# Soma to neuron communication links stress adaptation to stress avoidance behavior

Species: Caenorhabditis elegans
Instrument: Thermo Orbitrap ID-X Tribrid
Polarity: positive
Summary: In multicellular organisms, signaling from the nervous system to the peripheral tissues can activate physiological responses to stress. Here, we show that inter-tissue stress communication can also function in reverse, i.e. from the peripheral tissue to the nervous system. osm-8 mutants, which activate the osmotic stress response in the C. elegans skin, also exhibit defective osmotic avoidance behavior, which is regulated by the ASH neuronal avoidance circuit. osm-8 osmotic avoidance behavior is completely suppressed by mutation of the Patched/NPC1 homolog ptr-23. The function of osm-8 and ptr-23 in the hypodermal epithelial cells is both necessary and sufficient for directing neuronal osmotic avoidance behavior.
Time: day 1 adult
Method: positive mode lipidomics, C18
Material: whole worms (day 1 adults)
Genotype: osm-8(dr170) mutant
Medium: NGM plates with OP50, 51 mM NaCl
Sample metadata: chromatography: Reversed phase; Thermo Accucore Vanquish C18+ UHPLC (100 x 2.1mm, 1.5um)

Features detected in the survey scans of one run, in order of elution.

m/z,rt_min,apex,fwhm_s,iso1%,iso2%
388.306,0.92,1.2e5,12,-,-
434.780,0.95,9.5e5,8,47,-
598.374,0.95,7.3e5,6,-,-
288.253,0.95,6.0e5,15,-,-
730.442,0.95,4.4e5,6,-,-
379.270,0.95,3.4e5,9,-,-
868.552,0.95,3.1e5,9,58,-
359.206,0.95,3.0e5,9,-,-
323.221,0.95,2.6e5,18,-,-
337.237,0.95,2.4e5,41,-,-
313.201,0.95,2.3e5,12,-,-
350.217,0.95,2.3e5,14,-,-
650.412,0.95,1.9e5,6,-,-
355.284,0.95,1.8e5,15,-,-
372.310,0.95,1.6e5,14,-,-
426.322,0.95,1.5e5,15,-,-
370.259,0.95,1.4e5,17,-,-
273.206,0.95,1.3e5,11,-,-
406.279,0.95,1.3e5,11,-,-
605.285,0.97,8.8e5,8,48,-
515.395,0.97,6.9e5,8,-,-
262.201,0.97,3.7e5,12,-,-
467.250,0.97,3.5e5,12,-,-
315.180,0.97,1.7e5,11,-,-
342.300,0.97,1.5e5,23,-,-
428.300,0.97,1.2e5,14,-,-
454.264,0.97,1.0e5,9,-,-
574.285,1.00,9.9e5,9,36,-
368.352,1.00,7.6e5,6,-,-
352.233,1.00,7.0e5,9,-,-
698.389,1.00,4.8e5,9,-,-
621.372,1.00,4.3e5,12,-,-
257.211,1.00,3.5e5,15,-,-
279.093,1.00,2.5e5,8,-,-
299.185,1.00,2.5e5,23,-,-
330.264,1.00,2.3e5,31,-,-
314.269,1.00,2.2e5,23,-,-
341.232,1.00,1.8e5,21,-,-
292.175,1.00,1.5e5,9,-,-
428.337,1.00,1.3e5,6,-,-
442.316,1.00,1.1e5,8,-,-
287.175,1.02,6.1e5,9,-,-
701.379,1.02,4.8e5,9,41,-
340.212,1.02,3.8e5,11,-,-
419.301,1.02,3.6e5,8,-,-
297.206,1.02,3.4e5,18,-,-
380.228,1.02,2.6e5,14,-,-
319.227,1.02,1.6e5,14,-,-
337.273,1.02,1.6e5,11,-,-
369.263,1.02,1.5e5,11,-,-
838.542,1.05,7.6e5,11,-,-
434.312,1.05,4.8e5,9,-,-
317.136,1.05,4.5e5,11,-,-
324.326,1.05,4.3e5,8,-,-
325.237,1.05,4.1e5,21,-,-
353.268,1.05,4.0e5,38,-,-
269.211,1.05,3.9e5,23,-,-
633.299,1.05,3.8e5,8,-,-
328.284,1.05,3.6e5,6,-,-
408.222,1.05,2.8e5,14,-,-
365.268,1.05,1.8e5,11,-,-
398.241,1.08,6.7e5,9,-,-
452.225,1.08,5.5e5,8,-,-
281.211,1.08,4.1e5,40,-,-
366.249,1.08,4.0e5,11,-,-
308.295,1.08,4.0e5,5,-,-
435.333,1.08,3.6e5,12,-,-
527.369,1.08,3.5e5,12,-,-
265.180,1.08,2.6e5,40,-,-
502.244,1.08,2.3e5,9,-,-
327.216,1.08,2.3e5,20,-,-
329.195,1.08,1.5e5,17,-,-
467.348,1.10,8.1e5,6,-,-
504.348,1.10,6.2e5,14,97,-
502.264,1.10,5.6e5,9,-,-
812.445,1.10,4.9e5,6,-,-
281.175,1.10,3.5e5,40,-,-
485.238,1.10,3.2e5,11,-,-
356.243,1.10,3.2e5,20,-,-
437.204,1.10,2.6e5,9,-,-
322.186,1.10,2.3e5,15,-,-
263.128,1.10,2.2e5,14,-,-
731.340,1.10,2.0e5,8,-,-
340.248,1.13,6.2e5,8,-,-
415.240,1.13,5.4e5,14,-,-
463.801,1.13,5.4e5,12,82,-
520.274,1.13,4.9e5,6,-,-
818.359,1.13,4.8e5,9,-,-
297.133,1.13,3.5e5,18,-,-
507.220,1.13,3.5e5,9,-,-
267.159,1.13,3.3e5,64,-,-
339.253,1.13,2.8e5,66,-,-
324.253,1.13,1.8e5,11,-,-
545.322,1.15,1.0e6,15,40,-
432.222,1.15,9.0e5,15,-,-
453.209,1.15,5.0e5,8,-,-
432.211,1.15,4.7e5,12,-,-
869.375,1.15,3.1e5,9,-,-
446.238,1.15,3.0e5,17,-,-
486.285,1.15,2.8e5,11,-,-
255.123,1.15,2.6e5,140,-,-
283.154,1.15,2.6e5,288,-,-
483.248,1.15,2.5e5,18,-,-
432.270,1.15,2.4e5,8,-,-
450.270,1.15,2.4e5,26,-,-
400.305,1.15,2.3e5,28,-,-
277.107,1.18,8.5e5,12,-,-
415.187,1.18,7.8e5,14,-,-
415.182,1.18,6.8e5,6,-,-
416.196,1.18,6.4e5,14,-,-
356.279,1.18,6.3e5,8,-,-
279.122,1.18,5.7e5,14,-,-
435.198,1.18,4.8e5,9,-,-
458.275,1.18,4.7e5,14,-,-
476.264,1.18,3.3e5,12,-,-
279.232,1.18,3.2e5,66,-,-
414.984,1.18,3.1e5,15,-,-
912.579,1.18,2.9e5,17,73,-
926.594,1.18,2.8e5,11,-,-
398.326,1.18,2.5e5,34,-,-
412.342,1.18,2.2e5,35,-,-
327.253,1.18,2.2e5,11,-,-
281.133,1.18,2.2e5,12,-,-
335.258,1.18,2.0e5,50,-,-
439.199,1.20,7.4e5,14,-,-
472.269,1.20,6.4e5,14,-,-
395.206,1.20,5.2e5,11,-,-
501.295,1.20,5.2e5,20,46,-
530.343,1.20,4.9e5,8,-,-
268.227,1.20,4.8e5,12,-,-
290.211,1.20,4.8e5,14,-,-
415.439,1.20,4.1e5,14,-,-
664.322,1.20,4.0e5,11,-,-
513.179,1.20,3.1e5,15,-,-
355.248,1.20,3.1e5,25,-,-
274.201,1.20,1.7e5,9,-,-
531.152,1.23,8.0e5,15,-,-
251.122,1.23,5.8e5,5,-,-
415.250,1.23,3.8e5,18,-,-
284.230,1.23,1.6e5,9,-,-
334.238,1.26,6.7e5,6,-,-
513.809,1.26,5.0e5,18,-,-
297.242,1.26,4.6e5,55,-,-
283.227,1.26,4.3e5,28,-,-
502.279,1.26,2.9e5,25,-,-
377.305,1.26,1.9e5,12,-,-
438.261,1.28,1.9e5,6,-,-
440.373,1.28,1.9e5,8,-,-
428.337,1.28,1.8e5,35,-,-
327.180,1.28,1.3e5,143,-,-
283.190,1.31,5.6e5,15,-,-
253.216,1.31,2.4e5,63,-,-
598.382,1.31,2.0e5,11,-,-
402.285,1.31,1.8e5,47,-,-
289.216,1.31,1.5e5,11,-,-
266.248,1.31,1.5e5,6,-,-
400.269,1.31,1.3e5,49,-,-
383.242,1.31,1.2e5,102,-,-
743.432,1.33,6.1e5,8,38,-
336.202,1.33,4.1e5,329,-,-
307.227,1.33,4.0e5,18,-,-
270.243,1.33,2.9e5,8,-,-
504.280,1.33,2.5e5,11,-,-
548.374,1.33,2.0e5,20,71,-
272.149,1.33,1.9e5,170,-,-
409.175,1.33,1.7e5,6,-,-
272.186,1.33,1.6e5,50,-,-
413.196,1.33,1.5e5,18,-,-
502.264,1.33,1.4e5,15,-,-
426.358,1.33,1.4e5,32,-,-
299.185,1.33,1.3e5,193,-,-
341.268,1.33,1.3e5,44,-,-
327.217,1.33,1.3e5,141,-,-
381.300,1.33,1.3e5,46,-,-
313.164,1.33,1.2e5,134,-,-
407.315,1.33,1.1e5,47,-,-
321.242,1.36,4.0e5,41,-,-
295.227,1.36,3.8e5,70,-,-
1026.610,1.36,1.9e5,12,70,-
309.206,1.36,1.9e5,55,-,-
311.185,1.36,1.8e5,53,-,-
328.212,1.36,1.8e5,24,-,-
358.259,1.36,1.7e5,35,-,-
307.248,1.36,1.4e5,6,-,-
278.160,1.36,1.3e5,53,-,-
301.285,1.36,1.3e5,6,-,-
322.180,1.36,1.2e5,6,-,-
346.259,1.36,1.2e5,32,-,-
327.207,1.36,1.2e5,8,-,-
261.185,1.36,1.1e5,14,-,-
393.300,1.36,1.1e5,53,-,-
273.170,1.36,1.0e5,102,-,-
343.284,1.36,9.7e4,8,-,-
641.437,1.38,3.2e5,11,-,-
429.227,1.38,3.1e5,12,28,-
611.390,1.38,2.4e5,9,-,-
430.270,1.38,2.4e5,11,-,-
370.295,1.38,2.3e5,33,-,-
358.295,1.38,1.9e5,24,-,-
372.274,1.38,1.8e5,44,-,-
